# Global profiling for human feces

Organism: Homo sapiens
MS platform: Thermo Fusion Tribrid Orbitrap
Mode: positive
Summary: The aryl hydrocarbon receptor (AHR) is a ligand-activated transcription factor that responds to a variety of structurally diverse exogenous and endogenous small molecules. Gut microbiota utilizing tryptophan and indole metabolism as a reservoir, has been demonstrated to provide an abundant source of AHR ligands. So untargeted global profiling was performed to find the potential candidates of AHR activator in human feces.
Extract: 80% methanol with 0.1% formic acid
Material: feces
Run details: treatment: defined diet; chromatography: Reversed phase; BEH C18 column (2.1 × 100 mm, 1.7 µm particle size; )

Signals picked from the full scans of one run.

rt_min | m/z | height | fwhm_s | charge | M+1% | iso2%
4.44 | 263.1391 | 4.0e5 | 24 | - | - | -
4.44 | 266.1751 | 3.1e5 | 5 | - | - | -
4.44 | 256.1474 | 1.9e5 | 5 | - | - | -
4.44 | 355.1864 | 1.3e5 | 10 | - | - | -
4.44 | 261.0871 | 9.4e4 | 17 | - | - | -
4.47 | 327.2014 | 1.8e6 | 5 | - | - | -
4.47 | 229.0972 | 1.8e6 | 6 | - | - | -
4.47 | 344.2279 | 1.4e6 | 4 | - | - | -
4.47 | 123.0443 | 1.2e6 | 9 | 1 | 8 | -
4.47 | 362.1346 | 2.5e5 | 5 | - | - | -
4.47 | 263.1027 | 2.5e5 | 11 | - | - | -
4.47 | 207.1380 | 2.4e5 | 6 | - | - | -
4.47 | 316.6843 | 2.2e5 | 9 | - | - | -
4.47 | 225.1486 | 2.0e5 | 9 | - | - | -
4.47 | 100.0775 | 1.9e5 | 27 | - | - | -
4.47 | 161.1326 | 1.5e5 | 10 | - | - | -
4.47 | 221.1285 | 1.2e5 | 22 | - | - | -
4.47 | 227.1279 | 1.2e5 | 27 | - | - | -
4.47 | 255.1704 | 1.0e5 | 6 | - | - | -
4.47 | 439.2016 | 9.7e4 | 5 | - | - | -
4.49 | 239.1391 | 6.5e5 | 7 | - | - | -
4.49 | 237.1486 | 3.1e5 | 6 | - | - | -
4.49 | 377.1709 | 2.3e5 | 9 | - | - | -
4.49 | 345.2133 | 2.1e5 | 6 | - | - | -
4.49 | 174.0915 | 2.0e5 | 6 | - | - | -
4.49 | 287.1966 | 1.8e5 | 6 | - | - | -
4.49 | 387.2128 | 1.4e5 | 5 | - | - | -
4.49 | 219.1380 | 1.4e5 | 5 | - | - | -
4.49 | 274.1074 | 1.2e5 | 24 | - | - | -
4.51 | 283.1078 | 1.0e6 | 5 | 1 | 17 | -
4.51 | 358.2072 | 3.1e5 | 5 | - | - | -
4.51 | 210.0762 | 2.6e5 | 9 | - | - | -
4.51 | 246.1701 | 1.7e5 | 6 | - | - | -
4.51 | 142.0501 | 1.6e5 | 12 | - | - | -
4.51 | 289.2122 | 1.2e5 | 5 | - | - | -
4.53 | 244.0969 | 1.7e6 | 5 | - | - | -
4.53 | 224.0918 | 1.2e6 | 7 | 1 | 12 | -
4.53 | 309.1810 | 8.1e5 | 6 | - | - | -
4.53 | 230.1387 | 4.1e5 | 13 | - | - | -
4.53 | 295.0714 | 3.0e5 | 5 | - | - | -
